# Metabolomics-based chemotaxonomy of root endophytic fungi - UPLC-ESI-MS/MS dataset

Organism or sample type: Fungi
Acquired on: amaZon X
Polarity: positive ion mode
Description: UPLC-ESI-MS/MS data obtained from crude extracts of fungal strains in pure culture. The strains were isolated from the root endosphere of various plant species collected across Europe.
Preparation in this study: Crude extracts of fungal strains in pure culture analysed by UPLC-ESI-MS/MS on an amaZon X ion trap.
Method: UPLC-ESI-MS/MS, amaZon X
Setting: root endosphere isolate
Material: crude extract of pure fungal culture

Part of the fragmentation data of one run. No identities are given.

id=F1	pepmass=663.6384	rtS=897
1. 283.3094	198
2. 284.2994	38
3. 405.1755	33
4. 489.3612	55
5. 495.2852	260
6. 496.2642	147
7. 521.3446	51
8. 551.2821	971
9. 552.2865	300
10. 607.3190	999
11. 608.3223	230
12. 647.3324	31

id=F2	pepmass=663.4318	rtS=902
1. 255.2290	50
2. 283.2593	252
3. 284.2754	51
4. 489.3812	87
5. 490.2927	44
6. 495.2513	394
7. 496.2892	235
8. 543.3881	58
9. 551.3129	999
10. 552.2919	306
11. 607.3192	990
12. 608.3374	274
13. 629.3531	40
14. 644.5161	38

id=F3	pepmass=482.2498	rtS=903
1. 283.1482	569
2. 284.1884	55
3. 463.3409	156
4. 464.2644	47
5. 465.2936	999
6. 466.2787	161

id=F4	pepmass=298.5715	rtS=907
1. 132.1757	415
2. 146.9598	414
3. 156.0219	645
4. 157.1459	406
5. 159.9902	369
6. 176.8973	616
7. 238.1465	235
8. 252.1462	402
9. 253.2090	404
10. 256.2407	349
11. 270.1784	322
12. 278.3032	350
13. 279.1693	999
14. 281.1766	936

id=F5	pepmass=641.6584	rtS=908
1. 283.2840	34
2. 369.2146	92
3. 453.3958	104
4. 467.4527	58
5. 468.4004	30
6. 492.4216	32
7. 521.3127	999
8. 522.2899	369
9. 523.3743	37
10. 581.2167	100
11. 582.1998	37
12. 623.4170	134

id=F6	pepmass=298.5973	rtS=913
1. 151.9281	683
2. 167.1773	234
3. 175.0533	834
4. 189.1782	296
5. 191.0836	238
6. 199.0632	874
7. 245.1469	513
8. 253.2132	339
9. 261.1157	244
10. 263.0223	589
11. 263.9901	281
12. 268.2944	992
13. 279.0683	719
14. 281.0649	999

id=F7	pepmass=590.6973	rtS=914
1. 255.2826	91
2. 283.3283	61
3. 291.2049	56
4. 323.3118	999
5. 324.3152	206
6. 555.4239	35
7. 572.2377	62
8. 572.4583	41
9. 573.0167	399
10. 573.3317	623
11. 574.3611	226
12. 575.0215	137

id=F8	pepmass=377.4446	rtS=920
1. 183.0897	173
2. 195.1133	210
3. 197.1542	105
4. 199.1573	113
5. 213.1540	103
6. 227.2029	109
7. 251.1493	441
8. 253.1914	195
9. 279.1799	104
10. 283.2348	157
11. 293.1774	999
12. 294.1832	108
13. 297.2087	254
14. 307.2112	257

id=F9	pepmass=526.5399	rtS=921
1. 177.0931	33
2. 221.1074	41
3. 271.2038	43
4. 283.1698	75
5. 315.1902	33
6. 327.1770	906
7. 328.1953	125
8. 399.1764	44
9. 507.3520	64
10. 508.4081	149
11. 509.3250	999
12. 510.3624	263

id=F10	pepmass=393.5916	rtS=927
1. 195.1516	49
2. 199.1088	90
3. 211.1325	106
4. 251.2180	102
5. 267.1431	238
6. 268.1379	999
7. 269.1721	408
8. 291.2012	66
9. 297.1841	41
10. 309.1982	73
11. 335.2385	155
12. 336.2723	40
13. 375.2690	73
14. 377.2771	116

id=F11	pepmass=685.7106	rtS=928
1. 355.1295	244
2. 383.2396	160
3. 384.2238	116
4. 405.2727	93
5. 429.0216	999
6. 430.0838	319
7. 430.9827	223
8. 464.2982	109
9. 494.4105	116
10. 495.2639	105
11. 515.3605	245
12. 537.3585	104
13. 666.9985	111
14. 668.3345	149

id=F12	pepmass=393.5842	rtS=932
1. 173.1714	89
2. 195.1651	81
3. 199.1330	83
4. 213.0960	68
5. 251.1332	105
6. 267.1407	239
7. 268.1642	999
8. 269.1436	407
9. 283.2244	67
10. 309.2415	100
11. 335.2168	157
12. 375.2879	190
13. 376.2238	71
14. 377.2702	283

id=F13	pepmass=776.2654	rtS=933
1. 267.0089	178
2. 268.9564	110
3. 284.9380	154
4. 298.9915	160
5. 355.0955	471
6. 356.0620	159
7. 371.0426	306
8. 429.0508	717
9. 430.0189	177
10. 445.0597	226
11. 502.9885	999
12. 504.0156	252
13. 740.7970	305
14. 741.7413	127

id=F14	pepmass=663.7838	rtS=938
1. 495.2356	241
2. 496.2120	140
3. 497.3046	41
4. 551.2925	807
5. 552.3109	353
6. 553.3230	50
7. 607.3282	999
8. 608.2959	298
9. 609.2944	47

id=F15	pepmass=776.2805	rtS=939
1. 266.9167	120
2. 268.8726	223
3. 297.0535	193
4. 298.9655	218
5. 355.0215	537
6. 371.0457	299
7. 429.0628	656
8. 444.9996	310
9. 503.0070	999
10. 503.9936	254
11. 510.9315	197
12. 740.1774	174
13. 740.6117	237
14. 762.5659	130

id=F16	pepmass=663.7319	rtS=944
1. 495.2986	263
2. 496.2583	146
3. 551.3026	808
4. 552.2744	300
5. 553.2220	50
6. 607.3351	999
7. 608.3027	284

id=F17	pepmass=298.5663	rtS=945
1. 114.0720	999
2. 133.0809	331
3. 137.1781	964
4. 163.0941	672
5. 165.1778	639
6. 174.9906	445
7. 195.8362	271
8. 198.9905	785
9. 212.1469	335
10. 251.9810	293
11. 268.3032	567
12. 269.2408	381
13. 279.3070	535
14. 280.3077	420

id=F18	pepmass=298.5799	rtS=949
1. 103.0712	182
2. 107.1154	340
3. 147.9904	156
4. 162.9278	128
5. 179.1465	142
6. 182.1469	241
7. 253.0848	423
8. 261.1776	131
9. 263.1469	241
10. 268.2664	187
11. 278.9279	209
12. 279.2271	999
13. 280.2153	544
14. 281.1043	261

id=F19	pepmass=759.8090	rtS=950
1. 233.1410	999
2. 425.3431	470
3. 429.0557	530
4. 483.2450	547
5. 503.4452	796
6. 539.6693	499
7. 541.2460	596
8. 558.4100	492
9. 615.5179	440
10. 616.3735	531
11. 672.4066	759
12. 674.4768	750
13. 732.4304	691
14. 737.4885	528

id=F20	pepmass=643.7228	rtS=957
1. 233.0628	506
2. 290.9937	156
3. 309.2850	999
4. 389.3095	222
5. 425.3176	172
6. 447.2660	169
7. 459.2372	304
8. 483.2820	165
9. 511.3828	197
10. 521.3717	291
11. 522.3837	204
12. 599.1866	210
13. 625.1790	242
14. 631.5103	394

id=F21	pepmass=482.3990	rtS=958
1. 226.1952	41
2. 283.1566	628
3. 284.1385	87
4. 355.2083	222
5. 356.3040	68
6. 463.3538	77
7. 464.3562	72
8. 465.3284	999
9. 466.3289	222

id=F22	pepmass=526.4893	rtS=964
1. 177.1008	85
2. 221.0450	42
3. 271.2047	35
4. 283.2177	100
5. 297.2699	88
6. 298.3018	54
7. 309.1585	33
8. 327.2017	976
9. 328.2044	142
10. 507.4108	87
11. 508.4776	93
12. 509.3454	999
13. 510.3484	276
14. 511.3175	41

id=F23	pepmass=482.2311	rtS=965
1. 283.1607	486
2. 284.1845	92
3. 355.2210	37
4. 463.3433	118
5. 464.4052	57
6. 465.3256	999
7. 466.2966	197

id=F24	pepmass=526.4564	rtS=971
1. 177.0529	52
2. 271.1882	33
3. 283.0757	40
4. 297.2168	33
5. 327.1617	792
6. 328.1611	129
7. 508.3445	87
8. 509.3040	999
9. 510.3522	262

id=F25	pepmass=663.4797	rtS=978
1. 233.1536	59
2. 269.9755	37
3. 495.2795	288
4. 496.2921	133
5. 543.3842	73
6. 544.3517	34
7. 551.2914	979
8. 552.2640	314
9. 607.3192	999
10. 608.3840	283
11. 616.3516	39
12. 643.5703	33
13. 650.4677	36
14. 650.7267	61

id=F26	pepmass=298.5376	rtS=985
1. 127.1467	311
2. 133.0857	727
3. 147.1155	536
4. 159.2098	582
5. 177.1155	184
6. 180.1781	259
7. 189.1472	328
8. 245.0531	340
9. 268.3235	641
10. 270.2098	205
11. 278.0220	999
12. 279.2463	448
13. 280.1155	604
14. 281.0067	821

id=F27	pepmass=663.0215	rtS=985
1. 233.1116	120
2. 291.1333	90
3. 322.3375	63
4. 367.1957	64
5. 405.2465	79
6. 425.2213	61
7. 495.2612	516
8. 496.2498	255
9. 540.3564	73
10. 551.3080	999
11. 552.2783	385
12. 607.3143	785
13. 608.3490	194
14. 616.3969	64

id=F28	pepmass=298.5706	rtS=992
1. 145.1156	888
2. 149.1479	739
3. 172.9593	900
4. 174.9306	715
5. 191.0580	751
6. 195.0788	394
7. 199.0214	665
8. 219.8977	683
9. 243.2713	382
10. 268.0845	579
11. 279.1155	709
12. 280.1635	819
13. 281.1331	999
14. 282.2408	504

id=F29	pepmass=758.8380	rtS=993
1. 266.9825	427
2. 268.9766	169
3. 283.0123	196
4. 298.9899	392
5. 299.9987	147
6. 323.9652	121
7. 324.3284	131
8. 355.0095	325
9. 415.0321	329
10. 415.9946	164
11. 429.0417	999
12. 430.0437	276
13. 502.9925	807
14. 503.9192	185

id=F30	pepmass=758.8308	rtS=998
1. 266.9459	300
2. 269.0067	212
3. 283.0573	136
4. 298.9834	284
5. 324.2434	245
6. 325.0098	76
7. 355.0449	308
8. 414.9993	380
9. 415.9639	77
10. 429.0413	999
11. 430.0627	222
12. 431.0811	79
13. 503.0021	679
14. 503.9690	111

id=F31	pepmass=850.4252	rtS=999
1. 268.9186	79
2. 284.9238	37
3. 355.0366	999
4. 356.0414	118
5. 371.0251	100
6. 429.0367	165
7. 445.0974	108
8. 502.7116	33
9. 503.0233	61
10. 814.1047	35
11. 814.5663	67
12. 814.8691	61
13. 815.7888	97

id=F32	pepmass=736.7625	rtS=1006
1. 259.2211	108
2. 276.2866	200
3. 280.2370	126
4. 510.5000	77
5. 538.5324	999
6. 539.4738	343
7. 540.4174	55
8. 556.4641	496
9. 557.5309	182
10. 558.5057	155
11. 559.5139	76
12. 574.4573	315
13. 575.4546	114
14. 718.5469	53

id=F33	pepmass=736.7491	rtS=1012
1. 259.2333	83
2. 276.2983	202
3. 277.2852	65
4. 280.2951	169
5. 294.2945	66
6. 456.4443	69
7. 510.4992	120
8. 538.5008	999
9. 539.5378	414
10. 556.4773	480
11. 557.5002	182
12. 558.5137	205
13. 574.4277	349
14. 615.3853	63

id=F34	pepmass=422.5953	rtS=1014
1. 134.1059	57
2. 148.1290	126
3. 162.1401	33
4. 239.1442	58
5. 322.2361	80
6. 323.2719	41
7. 336.2618	999
8. 337.2532	366
9. 350.2901	108
10. 351.2491	61
11. 403.3387	44
12. 405.2778	246
13. 406.3118	57

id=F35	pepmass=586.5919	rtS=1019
1. 474.3189	704
2. 475.2948	318
3. 476.2878	52
4. 530.3344	999
5. 531.3174	339

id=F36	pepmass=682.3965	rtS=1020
1. 233.0882	669
2. 290.9252	514
3. 299.0876	399
4. 320.1652	472
5. 425.3541	730
6. 429.0709	999
7. 447.2809	570
8. 541.2777	787
9. 589.8076	431
10. 597.9513	359
11. 638.4487	444
12. 663.3981	434
13. 669.7535	408
14. 679.4506	443

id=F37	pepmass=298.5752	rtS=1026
1. 100.1203	147
2. 114.1452	197
3. 129.1464	256
4. 138.9595	368
5. 154.0498	190
6. 213.1464	131
7. 219.0218	270
8. 238.8658	138
9. 252.8035	480
10. 255.2092	346
11. 278.2809	138
12. 279.0964	846
13. 280.1707	269
14. 281.0674	999

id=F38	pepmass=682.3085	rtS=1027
1. 233.1265	999
2. 291.0984	655
3. 349.1096	454
4. 355.0970	442
5. 367.2365	489
6. 389.2000	534
7. 483.2054	537
8. 498.2866	512
9. 541.3282	449
10. 612.4431	551
11. 663.4839	480
12. 665.3605	678
13. 670.2418	536
14. 680.4282	630

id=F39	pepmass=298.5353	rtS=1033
1. 111.0224	342
2. 123.0993	158
3. 133.1706	304
4. 143.0216	160
5. 183.1471	157
6. 226.1469	423
7. 240.0215	276
8. 251.3013	339
9. 254.2093	162
10. 254.7738	185
11. 264.0218	206
12. 268.2405	227
13. 279.1841	999
14. 280.3055	280

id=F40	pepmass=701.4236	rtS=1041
1. 233.1413	999
2. 291.1067	429
3. 425.1686	367
4. 440.1715	427
5. 503.2733	751
6. 523.3169	445
7. 540.4452	329
8. 541.2618	388
9. 616.3900	336
10. 674.4447	405
11. 675.4809	336
12. 682.5126	401
13. 683.3721	539
14. 685.4369	342

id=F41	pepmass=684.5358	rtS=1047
1. 268.9113	57
2. 324.9563	37
3. 355.0405	299
4. 356.0879	57
5. 358.9773	72
6. 360.0879	43
7. 360.7418	39
8. 361.1773	31
9. 374.8093	38
10. 428.4386	42
11. 429.0374	999
12. 430.0251	262
13. 431.0200	88
14. 666.6243	62

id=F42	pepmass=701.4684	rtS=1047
1. 233.0320	812
2. 354.9686	999
3. 360.8318	381
4. 367.2370	329
5. 371.1024	717
6. 372.0916	293
7. 425.2055	342
8. 445.0653	973
9. 482.2566	414
10. 483.2887	507
11. 538.6746	350
12. 674.0374	339
13. 679.3505	301
14. 683.4070	450

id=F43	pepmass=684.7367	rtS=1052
1. 269.0170	51
2. 324.9487	53
3. 342.9464	30
4. 355.0724	186
5. 356.0422	94
6. 358.9565	39
7. 374.7521	31
8. 429.0500	999
9. 430.0144	322
10. 431.0218	174
11. 666.6790	46

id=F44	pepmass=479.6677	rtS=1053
1. 167.1174	41
2. 181.1263	54
3. 369.3585	61
4. 401.3852	144
5. 402.4169	41
6. 419.4308	363
7. 420.3770	127
8. 429.3703	121
9. 447.4413	143
10. 448.4500	55
11. 451.4340	60
12. 461.4155	999
13. 462.4103	291
14. 463.3456	83

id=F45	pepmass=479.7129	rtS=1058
1. 369.3612	45
2. 401.4091	146
3. 419.4493	278
4. 420.3447	103
5. 429.3752	163
6. 430.3609	39
7. 437.2819	33
8. 447.3866	229
9. 448.4078	87
10. 461.4103	999
11. 462.3637	225
12. 463.4118	134
13. 465.3402	44
14. 466.3014	74

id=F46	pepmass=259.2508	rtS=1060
1. 154.9594	41
2. 158.1155	41
3. 173.9674	999
4. 185.9510	30
5. 187.0813	48
6. 196.8968	40
7. 201.9904	58
8. 230.2557	103
9. 233.8953	41
10. 235.8429	34
11. 239.1532	84
12. 240.1695	161

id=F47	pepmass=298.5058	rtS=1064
1. 133.0502	314
2. 214.9905	465
3. 226.1184	380
4. 241.1954	499
5. 242.1035	310
6. 252.7436	770
7. 254.1783	331
8. 255.1474	410
9. 256.2758	329
10. 270.7417	439
11. 279.1893	999
12. 280.2904	563
13. 281.1932	540
14. 291.7177	321

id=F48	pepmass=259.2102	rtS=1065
1. 108.0322	61
2. 158.1699	66
3. 174.0103	999
4. 185.9904	39
5. 197.0532	59
6. 207.1785	45
7. 212.0881	49
8. 216.8793	53
9. 230.2158	54
10. 233.8549	85
11. 239.0808	106
12. 240.0421	113
13. 240.2283	56
14. 243.8689	90

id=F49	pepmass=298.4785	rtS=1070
1. 156.1184	999
2. 212.0220	369
3. 223.1642	411
4. 239.8652	275
5. 241.2304	585
6. 243.2412	389
7. 252.8592	493
8. 260.8352	290
9. 261.1056	329
10. 268.1834	642
11. 275.7176	349
12. 277.3121	697
13. 278.3123	386
14. 280.7112	474

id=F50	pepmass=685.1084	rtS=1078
1. 355.0172	111
2. 356.0658	34
3. 429.0323	624
4. 430.0398	216
5. 431.0355	105
6. 648.5190	50
7. 649.5165	44
8. 666.6498	999
9. 667.6393	497
10. 668.5587	162

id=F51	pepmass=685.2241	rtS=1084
1. 282.2705	34
2. 355.0230	97
3. 429.0341	458
4. 430.0264	178
5. 431.0670	49
6. 648.6038	76
7. 649.6971	64
8. 666.6814	999
9. 667.6475	407
10. 668.5902	176

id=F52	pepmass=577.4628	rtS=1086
1. 409.1522	156
2. 453.2170	321
3. 461.3622	117
4. 479.3421	228
5. 497.3687	139
6. 498.3704	88
7. 517.2567	999
8. 518.2318	287
9. 535.3313	216
10. 541.2153	155
11. 553.1843	87
12. 557.3938	95
13. 559.2696	583
14. 560.2513	195

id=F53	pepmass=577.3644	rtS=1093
1. 326.2257	151
2. 393.2153	109
3. 409.0956	124
4. 419.3622	182
5. 453.2363	122
6. 456.3808	134
7. 461.3023	279
8. 496.3351	115
9. 497.3607	196
10. 517.2123	999
11. 518.2561	444
12. 535.3257	317
13. 556.9279	153
14. 559.2618	291

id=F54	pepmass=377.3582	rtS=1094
1. 159.1369	89
2. 195.1705	173
3. 197.1129	110
4. 209.1548	80
5. 210.1440	98
6. 249.2072	93
7. 251.1257	999
8. 252.1087	183
9. 253.2046	141
10. 291.2276	95
11. 293.2083	246
12. 294.2270	129
13. 359.3307	83
14. 360.3687	99

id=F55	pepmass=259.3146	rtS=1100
1. 108.1473	62
2. 173.9592	999
3. 198.2408	65
4. 213.0047	124
5. 216.8239	64
6. 221.1808	98
7. 235.8091	968
8. 236.8148	162
9. 240.0887	140
10. 241.0708	78
11. 241.7483	216
12. 243.9594	57
13. 244.1813	54
14. 248.0786	94

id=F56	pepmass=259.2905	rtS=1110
1. 158.1905	92
2. 173.9491	999
3. 200.1370	67
4. 212.9657	179
5. 213.1435	76
6. 216.9177	75
7. 230.8352	180
8. 235.8122	761
9. 236.7902	198
10. 238.0730	83
11. 239.7791	115
12. 239.9494	121
13. 241.8748	152
14. 254.7126	51

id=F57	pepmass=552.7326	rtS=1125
1. 359.8902	102
2. 361.8820	999
3. 362.8693	116
4. 490.9230	129
5. 491.6633	150
6. 492.7047	105
7. 493.2413	113
8. 494.9550	135
9. 496.5790	158
10. 523.0437	165
11. 523.3676	115
12. 523.8127	160
13. 538.2099	138
14. 552.7382	325

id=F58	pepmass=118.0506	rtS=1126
1. 108.0261	999

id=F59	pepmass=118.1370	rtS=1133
1. 115.9688	999

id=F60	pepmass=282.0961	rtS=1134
1. 109.0844	91
2. 111.0852	73
3. 135.1330	215
4. 151.0836	107
5. 156.0963	96
6. 163.1206	189
7. 204.9544	70
8. 224.0347	73
9. 226.0378	299
10. 237.1261	91
11. 241.8216	137
12. 245.2768	91
13. 247.2511	999
14. 265.1738	490

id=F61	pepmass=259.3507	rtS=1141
1. 173.9584	999
2. 212.8888	101
3. 216.9101	139
4. 217.8959	146
5. 218.8529	125
6. 224.7405	127
7. 227.2718	75
8. 230.8871	139
9. 235.8321	781
10. 236.7906	133
11. 239.9627	190
12. 240.7956	182
13. 249.2127	70
14. 256.8253	93

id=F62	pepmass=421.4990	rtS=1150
1. 213.1248	128
2. 225.1145	132
3. 265.1378	99
4. 277.1952	179
5. 283.2023	160
6. 295.1529	146
7. 297.1635	195
8. 307.2130	206
9. 308.2202	108
10. 309.1863	132
11. 347.2742	122
12. 365.2353	211
13. 403.3126	999
14. 404.3200	271

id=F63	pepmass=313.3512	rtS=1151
1. 109.0958	999
2. 110.1237	440
3. 111.1443	699
4. 123.0037	675
5. 183.0530	410
6. 201.1713	527
7. 228.1783	432
8. 243.1330	755
9. 257.1686	887
10. 258.1156	401
11. 267.1108	539
12. 272.8423	435
13. 296.2043	964
14. 310.1508	468

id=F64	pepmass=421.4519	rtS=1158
1. 169.0750	104
2. 223.1329	119
3. 251.1672	136
4. 265.1942	121
5. 277.1268	178
6. 279.2084	101
7. 283.1850	152
8. 293.2713	113
9. 297.1855	111
10. 307.2183	467
11. 333.2477	107
12. 365.3484	148
13. 403.3037	999
14. 404.1960	186

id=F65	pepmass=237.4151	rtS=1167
1. 107.9058	44
2. 108.0852	45
3. 118.0281	999
4. 149.9280	67
5. 177.0395	127
6. 178.0067	32
7. 194.9781	199
8. 219.1482	38
